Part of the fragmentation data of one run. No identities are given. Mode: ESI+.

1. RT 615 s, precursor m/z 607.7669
| m/z | rel. int. |
|---|---|
| 447.2972 | 100 |
| 389.2569 | 89 |
| 438.2927 | 82 |
| 505.3417 | 77 |
| 563.3790 | 60 |
| 409.2715 | 51 |
| 380.2479 | 49 |
| 496.3359 | 45 |
| 117.0920 | 43 |
| 467.3137 | 43 |

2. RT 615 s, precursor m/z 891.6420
| m/z | rel. int. |
|---|---|
| 447.2977 | 100 |
| 117.0917 | 100 |
| 389.2553 | 99 |
| 505.3404 | 98 |
| 563.3840 | 91 |
| 679.4640 | 89 |
| 175.1335 | 87 |
| 621.4285 | 83 |
| 795.5496 | 82 |
| 737.5099 | 69 |

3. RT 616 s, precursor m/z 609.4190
| m/z | rel. int. |
|---|---|
| 609.4181 | 100 |
| 447.2965 | 2 |
| 505.3385 | 2 |
| 389.2552 | 2 |
| 563.3822 | 1 |
| 438.2918 | 1 |
| 409.2704 | 1 |
| 380.2518 | 1 |
| 313.2025 | 1 |
| 331.2151 | 1 |

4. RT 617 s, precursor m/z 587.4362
| m/z | rel. int. |
|---|---|
| 117.0916 | 100 |
| 587.4361 | 62 |
| 333.2089 | 60 |
| 175.1354 | 56 |
| 558.0206 | 42 |
| 87.0453 | 39 |
| 99.0816 | 37 |
| 157.1244 | 37 |
| 115.0760 | 30 |
| 209.1202 | 22 |

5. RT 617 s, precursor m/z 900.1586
| m/z | rel. int. |
|---|---|
| 117.0918 | 100 |
| 563.3825 | 99 |
| 621.4249 | 95 |
| 679.4697 | 92 |
| 505.3383 | 86 |
| 737.5129 | 77 |
| 447.3008 | 72 |
| 389.2548 | 61 |
| 186.1259 | 60 |
| 795.5500 | 58 |

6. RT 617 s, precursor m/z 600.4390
| m/z | rel. int. |
|---|---|
| 447.3000 | 100 |
| 409.2706 | 92 |
| 389.2546 | 79 |
| 438.2929 | 73 |
| 467.3139 | 71 |
| 380.2497 | 68 |
| 505.3406 | 56 |
| 117.0914 | 51 |
| 496.3350 | 47 |
| 438.7938 | 45 |

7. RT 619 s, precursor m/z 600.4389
| m/z | rel. int. |
|---|---|
| 389.2553 | 100 |
| 409.2704 | 87 |
| 447.2980 | 83 |
| 438.2914 | 77 |
| 380.2500 | 77 |
| 467.3136 | 62 |
| 117.0921 | 53 |
| 505.3407 | 53 |
| 351.2280 | 40 |
| 409.7714 | 39 |

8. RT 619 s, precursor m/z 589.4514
| m/z | rel. int. |
|---|---|
| 589.4509 | 100 |
| 333.2068 | 13 |
| 117.0925 | 8 |
| 587.4396 | 8 |
| 175.1332 | 5 |
| 87.0466 | 4 |
| 115.0767 | 3 |
| 334.2107 | 3 |
| 99.0814 | 3 |
| 157.1261 | 2 |

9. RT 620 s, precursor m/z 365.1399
| m/z | rel. int. |
|---|---|
| 365.1389 | 100 |
| 243.1043 | 8 |
| 363.1755 | 5 |

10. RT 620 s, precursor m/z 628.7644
| m/z | rel. int. |
|---|---|
| 628.7651 | 100 |
| 209.1181 | 5 |
| 625.5170 | 5 |
| 447.2963 | 4 |
| 626.5226 | 3 |
| 389.2570 | 3 |
| 549.4587 | 3 |
| 438.2895 | 3 |
| 467.3137 | 2 |
| 505.3438 | 2 |

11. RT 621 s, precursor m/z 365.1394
| m/z | rel. int. |
|---|---|
| 365.1384 | 100 |
| 102.0930 | 14 |
| 88.0773 | 13 |
| 243.1002 | 11 |
| 228.2363 | 7 |
| 270.2906 | 7 |
| 312.3278 | 7 |
| 214.2183 | 6 |
| 244.1024 | 6 |
| 284.2919 | 5 |

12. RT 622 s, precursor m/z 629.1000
| m/z | rel. int. |
|---|---|
| 629.1006 | 100 |
| 626.5125 | 2 |
| 505.3396 | 2 |
| 438.2866 | 2 |
| 380.2551 | 2 |
| 621.4172 | 2 |
| 409.2683 | 2 |
| 625.5048 | 2 |
| 389.2578 | 2 |
| 563.3864 | 2 |

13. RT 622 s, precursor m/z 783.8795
| m/z | rel. int. |
|---|---|
| 783.8837 | 100 |
| 467.3191 | 11 |
| 438.2912 | 8 |
| 409.2709 | 7 |
| 525.3563 | 5 |
| 175.1349 | 5 |
| 447.2929 | 4 |
| 389.2601 | 3 |
| 496.3311 | 3 |
| 554.3771 | 3 |

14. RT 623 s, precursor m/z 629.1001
| m/z | rel. int. |
|---|---|
| 629.0994 | 100 |
| 317.1759 | 3 |
| 626.5114 | 3 |
| 621.4286 | 2 |
| 505.3421 | 2 |
| 467.3112 | 2 |
| 447.2968 | 2 |
| 625.5053 | 2 |
| 438.2949 | 2 |
| 409.2691 | 2 |

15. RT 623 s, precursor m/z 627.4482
| m/z | rel. int. |
|---|---|
| 625.5092 | 100 |
| 624.0410 | 87 |
| 447.2947 | 39 |
| 621.4240 | 39 |
| 317.1736 | 34 |
| 505.3392 | 30 |
| 389.2536 | 26 |
| 563.3920 | 25 |
| 117.0918 | 22 |
| 380.2492 | 21 |

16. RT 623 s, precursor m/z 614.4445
| m/z | rel. int. |
|---|---|
| 108.0868 | 100 |
| 117.0911 | 87 |
| 447.2978 | 61 |
| 505.3413 | 58 |
| 175.1360 | 57 |
| 157.1248 | 51 |
| 87.0457 | 49 |
| 137.1074 | 48 |
| 115.0769 | 47 |
| 389.2533 | 44 |

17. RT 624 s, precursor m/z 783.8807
| m/z | rel. int. |
|---|---|
| 783.8813 | 100 |
| 737.5180 | 4 |
| 467.3123 | 4 |
| 583.4030 | 3 |
| 437.2830 | 3 |
| 175.1323 | 3 |
| 525.3596 | 3 |
| 351.2278 | 3 |
| 409.2692 | 3 |
| 409.7710 | 3 |

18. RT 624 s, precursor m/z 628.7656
| m/z | rel. int. |
|---|---|
| 628.7651 | 100 |
| 447.2990 | 3 |
| 625.5079 | 3 |
| 317.1738 | 3 |
| 389.2555 | 2 |
| 505.3379 | 2 |
| 626.5084 | 2 |
| 563.3835 | 2 |
| 409.2697 | 2 |
| 621.4247 | 2 |

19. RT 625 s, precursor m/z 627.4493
| m/z | rel. int. |
|---|---|
| 625.5087 | 100 |
| 317.1759 | 58 |
| 447.2956 | 54 |
| 389.2544 | 52 |
| 624.0414 | 51 |
| 505.3413 | 44 |
| 438.2914 | 34 |
| 496.3364 | 29 |
| 621.4254 | 28 |
| 117.0924 | 26 |

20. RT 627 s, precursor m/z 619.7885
| m/z | rel. int. |
|---|---|
| 540.0120 | 100 |
| 477.9945 | 34 |
| 558.0229 | 27 |
| 475.9994 | 22 |
| 393.9763 | 19 |
| 455.9918 | 19 |
| 413.9808 | 15 |
| 438.2921 | 14 |
| 415.9783 | 13 |
| 447.2971 | 13 |

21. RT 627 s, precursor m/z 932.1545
| m/z | rel. int. |
|---|---|
| 932.1561 | 100 |
| 930.6416 | 8 |
| 737.5057 | 3 |
| 175.1354 | 3 |
| 795.5530 | 3 |
| 679.4620 | 2 |
| 505.3431 | 2 |
| 621.4221 | 2 |
| 117.0925 | 2 |
| 563.3794 | 2 |

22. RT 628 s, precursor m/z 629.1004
| m/z | rel. int. |
|---|---|
| 629.0993 | 100 |
| 389.2549 | 2 |
| 447.2978 | 2 |
| 317.1744 | 2 |
| 621.4255 | 2 |
| 563.3798 | 1 |
| 438.2926 | 1 |
| 505.3394 | 1 |
| 467.3116 | 1 |
| 409.2711 | 1 |

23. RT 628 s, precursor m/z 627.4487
| m/z | rel. int. |
|---|---|
| 447.2972 | 100 |
| 621.4268 | 76 |
| 389.2550 | 72 |
| 317.1744 | 72 |
| 505.3390 | 64 |
| 563.3824 | 58 |
| 409.2694 | 53 |
| 438.2903 | 52 |
| 380.2494 | 52 |
| 625.5082 | 38 |

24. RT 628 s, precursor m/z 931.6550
| m/z | rel. int. |
|---|---|
| 931.6566 | 100 |
| 679.4711 | 3 |
| 621.4247 | 3 |
| 737.5167 | 3 |
| 447.3016 | 2 |
| 853.5968 | 2 |
| 389.2532 | 2 |
| 505.3449 | 2 |
| 175.1346 | 2 |
| 795.5620 | 2 |

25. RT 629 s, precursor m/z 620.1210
| m/z | rel. int. |
|---|---|
| 540.0118 | 100 |
| 477.9950 | 42 |
| 558.0220 | 28 |
| 438.2924 | 24 |
| 389.2557 | 24 |
| 393.9749 | 23 |
| 447.2963 | 22 |
| 409.2694 | 20 |
| 467.3110 | 18 |
| 476.0015 | 18 |

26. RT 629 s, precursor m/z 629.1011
| m/z | rel. int. |
|---|---|
| 629.1008 | 100 |
| 389.2551 | 2 |
| 621.4255 | 2 |
| 447.2979 | 2 |
| 505.3400 | 2 |
| 563.3815 | 2 |
| 409.2707 | 2 |
| 317.1757 | 1 |
| 438.2932 | 1 |
| 496.3361 | 1 |

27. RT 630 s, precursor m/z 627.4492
| m/z | rel. int. |
|---|---|
| 621.4254 | 100 |
| 447.2982 | 95 |
| 389.2544 | 95 |
| 505.3414 | 78 |
| 563.3824 | 77 |
| 409.2719 | 65 |
| 467.3139 | 64 |
| 438.2907 | 62 |
| 317.1764 | 47 |
| 380.2508 | 46 |

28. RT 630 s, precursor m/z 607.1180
| m/z | rel. int. |
|---|---|
| 117.0919 | 100 |
| 157.1233 | 46 |
| 605.4313 | 43 |
| 605.4758 | 37 |
| 604.4684 | 34 |
| 115.0771 | 34 |
| 175.1338 | 31 |
| 99.0814 | 28 |
| 87.0450 | 15 |
| 195.1033 | 14 |

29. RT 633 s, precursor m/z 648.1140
| m/z | rel. int. |
|---|---|
| 648.1127 | 100 |
| 337.1078 | 17 |
| 645.4761 | 4 |
| 447.3045 | 3 |
| 361.2371 | 3 |
| 646.4813 | 2 |
| 389.2560 | 2 |
| 629.1011 | 2 |
| 621.4297 | 2 |
| 496.3385 | 2 |

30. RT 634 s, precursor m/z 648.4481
| m/z | rel. int. |
|---|---|
| 648.4477 | 100 |
| 337.1085 | 9 |
| 621.4264 | 2 |
| 389.2562 | 2 |
| 563.3771 | 2 |
| 447.2939 | 2 |
| 645.5010 | 2 |
| 438.2886 | 2 |
| 467.3186 | 2 |
| 361.2380 | 2 |

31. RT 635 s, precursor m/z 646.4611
| m/z | rel. int. |
|---|---|
| 621.4208 | 100 |
| 447.2953 | 92 |
| 505.3409 | 92 |
| 438.2931 | 84 |
| 467.3111 | 77 |
| 389.2519 | 70 |
| 643.4631 | 69 |
| 337.1097 | 65 |
| 380.2506 | 62 |
| 117.0922 | 56 |

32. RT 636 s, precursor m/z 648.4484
| m/z | rel. int. |
|---|---|
| 648.4480 | 100 |
| 337.1078 | 4 |
| 447.2982 | 2 |
| 467.3138 | 2 |
| 621.4246 | 2 |
| 409.2692 | 2 |
| 563.3843 | 2 |
| 505.3406 | 1 |
| 438.2908 | 1 |
| 389.2535 | 1 |

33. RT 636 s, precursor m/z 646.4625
| m/z | rel. int. |
|---|---|
| 447.2960 | 100 |
| 621.4245 | 80 |
| 505.3393 | 71 |
| 409.2706 | 67 |
| 563.3807 | 58 |
| 438.2917 | 58 |
| 496.3344 | 57 |
| 467.3134 | 55 |
| 380.2490 | 55 |
| 389.2532 | 52 |

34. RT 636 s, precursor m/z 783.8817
| m/z | rel. int. |
|---|---|
| 783.8816 | 100 |
| 467.3154 | 5 |
| 438.2914 | 4 |
| 496.3353 | 3 |
| 409.2687 | 3 |
| 447.2951 | 2 |
| 409.7734 | 2 |
| 380.2501 | 2 |
| 554.3786 | 2 |
| 467.8150 | 2 |

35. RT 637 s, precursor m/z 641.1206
| m/z | rel. int. |
|---|---|
| 409.2703 | 100 |
| 447.2934 | 92 |
| 438.2912 | 80 |
| 467.3129 | 65 |
| 389.2552 | 60 |
| 380.2488 | 53 |
| 117.0923 | 49 |
| 563.3842 | 47 |
| 467.8140 | 43 |
| 175.1339 | 41 |

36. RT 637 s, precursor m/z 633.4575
| m/z | rel. int. |
|---|---|
| 630.1022 | 100 |
| 629.7685 | 54 |
| 630.4359 | 39 |
| 631.4913 | 34 |
| 108.0868 | 33 |
| 319.1890 | 31 |
| 621.4289 | 28 |
| 137.1076 | 28 |
| 175.1344 | 27 |
| 117.0914 | 26 |

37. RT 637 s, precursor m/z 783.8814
| m/z | rel. int. |
|---|---|
| 783.8810 | 100 |
| 467.3151 | 5 |
| 496.3383 | 4 |
| 438.2898 | 4 |
| 409.2701 | 3 |
| 554.3774 | 3 |
| 380.2484 | 3 |
| 175.1365 | 3 |
| 612.4225 | 2 |
| 525.3614 | 2 |

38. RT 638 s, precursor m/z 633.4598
| m/z | rel. int. |
|---|---|
| 630.1009 | 100 |
| 631.4956 | 56 |
| 117.0921 | 50 |
| 108.0874 | 42 |
| 630.4387 | 40 |
| 319.1913 | 39 |
| 157.1237 | 38 |
| 175.1355 | 35 |
| 621.4281 | 33 |
| 447.2964 | 33 |

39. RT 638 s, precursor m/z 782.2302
| m/z | rel. int. |
|---|---|
| 525.3604 | 100 |
| 438.2918 | 97 |
| 679.4629 | 83 |
| 467.3116 | 82 |
| 409.2693 | 72 |
| 496.3363 | 71 |
| 641.4431 | 62 |
| 467.8117 | 54 |
| 447.2973 | 54 |
| 583.4029 | 54 |

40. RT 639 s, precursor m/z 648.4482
| m/z | rel. int. |
|---|---|
| 648.4487 | 100 |
| 447.2979 | 2 |
| 389.2545 | 2 |
| 621.4244 | 2 |
| 467.3134 | 2 |
| 438.2920 | 2 |
| 563.3822 | 2 |
| 505.3393 | 1 |
| 409.2705 | 1 |
| 337.1082 | 1 |

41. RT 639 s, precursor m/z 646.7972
| m/z | rel. int. |
|---|---|
| 447.2979 | 100 |
| 505.3405 | 89 |
| 389.2545 | 88 |
| 621.4254 | 86 |
| 467.3155 | 71 |
| 409.2703 | 67 |
| 438.2926 | 67 |
| 563.3821 | 62 |
| 117.0927 | 50 |
| 496.3356 | 47 |

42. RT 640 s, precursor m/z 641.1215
| m/z | rel. int. |
|---|---|
| 409.2690 | 100 |
| 447.2985 | 100 |
| 438.2908 | 86 |
| 389.2569 | 81 |
| 380.2489 | 76 |
| 117.0925 | 72 |
| 467.3137 | 68 |
| 496.3353 | 59 |
| 505.3387 | 54 |
| 467.8167 | 48 |

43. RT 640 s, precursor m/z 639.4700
| m/z | rel. int. |
|---|---|
| 438.2925 | 100 |
| 447.2977 | 95 |
| 409.2706 | 92 |
| 467.3137 | 87 |
| 389.2555 | 83 |
| 380.2505 | 80 |
| 496.3348 | 65 |
| 505.3400 | 64 |
| 438.7939 | 52 |
| 525.3568 | 46 |

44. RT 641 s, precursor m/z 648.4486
| m/z | rel. int. |
|---|---|
| 648.4487 | 100 |
| 447.2986 | 2 |
| 389.2556 | 2 |
| 621.4271 | 2 |
| 505.3391 | 2 |
| 563.3834 | 1 |
| 409.2713 | 1 |
| 438.2941 | 1 |
| 467.3137 | 1 |
| 380.2498 | 1 |

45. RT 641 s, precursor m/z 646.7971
| m/z | rel. int. |
|---|---|
| 447.2975 | 100 |
| 389.2553 | 71 |
| 505.3400 | 69 |
| 438.2930 | 69 |
| 621.4272 | 65 |
| 563.3820 | 58 |
| 467.3127 | 57 |
| 496.3349 | 56 |
| 409.2701 | 56 |
| 380.2490 | 47 |

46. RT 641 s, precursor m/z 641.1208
| m/z | rel. int. |
|---|---|
| 438.2939 | 100 |
| 409.2701 | 93 |
| 447.2979 | 93 |
| 467.3126 | 85 |
| 380.2510 | 83 |
| 389.2537 | 81 |
| 496.3330 | 74 |
| 117.0923 | 64 |
| 438.7936 | 59 |
| 505.3410 | 51 |

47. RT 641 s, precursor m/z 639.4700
| m/z | rel. int. |
|---|---|
| 438.2926 | 100 |
| 467.3134 | 91 |
| 447.2961 | 90 |
| 389.2537 | 88 |
| 409.2696 | 84 |
| 496.3351 | 73 |
| 380.2487 | 68 |
| 438.7968 | 54 |
| 117.0920 | 50 |
| 505.3394 | 49 |

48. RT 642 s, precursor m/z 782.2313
| m/z | rel. int. |
|---|---|
| 409.2731 | 100 |
| 496.3365 | 79 |
| 447.3010 | 77 |
| 467.3087 | 73 |
| 737.5055 | 72 |
| 505.3410 | 70 |
| 438.2928 | 66 |
| 117.0927 | 60 |
| 554.3766 | 59 |
| 525.3572 | 56 |

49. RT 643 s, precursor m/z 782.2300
| m/z | rel. int. |
|---|---|
| 496.3322 | 100 |
| 438.2928 | 91 |
| 467.3164 | 79 |
| 496.8383 | 48 |
| 409.2705 | 47 |
| 389.2546 | 45 |
| 525.3652 | 45 |
| 351.2266 | 43 |
| 447.2982 | 42 |
| 621.4220 | 42 |

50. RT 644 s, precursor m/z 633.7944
| m/z | rel. int. |
|---|---|
| 108.0869 | 100 |
| 117.0926 | 89 |
| 175.1334 | 81 |
| 447.2999 | 79 |
| 389.2531 | 70 |
| 157.1231 | 63 |
| 631.4993 | 58 |
| 99.0818 | 54 |
| 115.0762 | 53 |
| 563.3848 | 50 |

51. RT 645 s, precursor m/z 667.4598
| m/z | rel. int. |
|---|---|
| 667.4603 | 100 |
| 648.4482 | 17 |
| 648.1127 | 14 |
| 648.7860 | 11 |
| 649.1227 | 6 |
| 496.3372 | 3 |
| 447.2993 | 3 |
| 664.4710 | 3 |
| 389.2546 | 2 |
| 409.2773 | 2 |

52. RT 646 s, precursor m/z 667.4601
| m/z | rel. int. |
|---|---|
| 667.4611 | 100 |
| 648.4490 | 11 |
| 648.1168 | 9 |
| 648.7851 | 4 |
| 496.3326 | 2 |
| 409.2711 | 2 |
| 621.4281 | 2 |
| 467.3125 | 2 |
| 505.3393 | 2 |
| 447.2991 | 2 |

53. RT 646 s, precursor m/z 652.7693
| m/z | rel. int. |
|---|---|
| 649.4529 | 100 |
| 649.1173 | 56 |
| 649.7870 | 34 |
| 337.1085 | 18 |
| 648.7842 | 15 |
| 652.7784 | 13 |
| 650.1225 | 9 |
| 650.4584 | 5 |
| 648.4489 | 5 |
| 338.1105 | 4 |

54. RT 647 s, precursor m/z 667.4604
| m/z | rel. int. |
|---|---|
| 667.4618 | 100 |
| 648.4490 | 4 |
| 648.1114 | 3 |
| 447.2985 | 2 |
| 409.2746 | 2 |
| 438.2923 | 2 |
| 505.3407 | 2 |
| 389.2554 | 2 |
| 563.3839 | 2 |
| 467.3127 | 1 |

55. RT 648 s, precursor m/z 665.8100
| m/z | rel. int. |
|---|---|
| 648.4510 | 100 |
| 648.1160 | 79 |
| 447.2971 | 74 |
| 438.2929 | 72 |
| 621.4218 | 65 |
| 409.2724 | 63 |
| 389.2548 | 58 |
| 663.4733 | 56 |
| 563.3837 | 55 |
| 380.2489 | 46 |

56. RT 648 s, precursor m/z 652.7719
| m/z | rel. int. |
|---|---|
| 649.4503 | 100 |
| 649.1161 | 65 |
| 649.7853 | 54 |
| 337.1075 | 34 |
| 648.7812 | 21 |
| 652.7720 | 13 |
| 648.4465 | 12 |
| 650.1194 | 9 |
| 650.4590 | 7 |
| 338.1123 | 5 |

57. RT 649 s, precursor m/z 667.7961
| m/z | rel. int. |
|---|---|
| 667.7961 | 100 |
| 648.1132 | 2 |
| 389.2560 | 2 |
| 447.2968 | 2 |
| 621.4258 | 2 |
| 438.2882 | 2 |
| 648.4477 | 2 |
| 505.3387 | 2 |
| 467.3131 | 1 |
| 496.3364 | 1 |

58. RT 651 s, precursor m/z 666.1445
| m/z | rel. int. |
|---|---|
| 447.2989 | 100 |
| 505.3405 | 94 |
| 409.2715 | 91 |
| 438.2946 | 88 |
| 621.4266 | 84 |
| 389.2573 | 84 |
| 380.2493 | 71 |
| 467.3140 | 70 |
| 563.3840 | 62 |
| 525.3583 | 53 |

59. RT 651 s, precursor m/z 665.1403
| m/z | rel. int. |
|---|---|
| 447.2977 | 100 |
| 438.2926 | 97 |
| 409.2715 | 96 |
| 389.2558 | 89 |
| 621.4279 | 86 |
| 505.3412 | 78 |
| 496.3352 | 78 |
| 563.3831 | 70 |
| 467.3142 | 70 |
| 380.2514 | 65 |

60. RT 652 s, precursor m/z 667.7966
| m/z | rel. int. |
|---|---|
| 667.7975 | 100 |
| 447.2978 | 2 |
| 389.2563 | 1 |
| 409.2728 | 1 |
| 438.2941 | 1 |
| 621.4272 | 1 |
| 505.3400 | 1 |
| 563.3861 | 1 |
| 467.3157 | 1 |
| 380.2486 | 1 |

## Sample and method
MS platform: maXis
Study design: Test of swab sampling for the International Space Station project. Swabs were loaded at different dose levels and compared with transfer controls, plate blanks and pooled QC samples.
Dose: low
Material: swab
Project: International Space Station Swab Testing - Maxis
Accession: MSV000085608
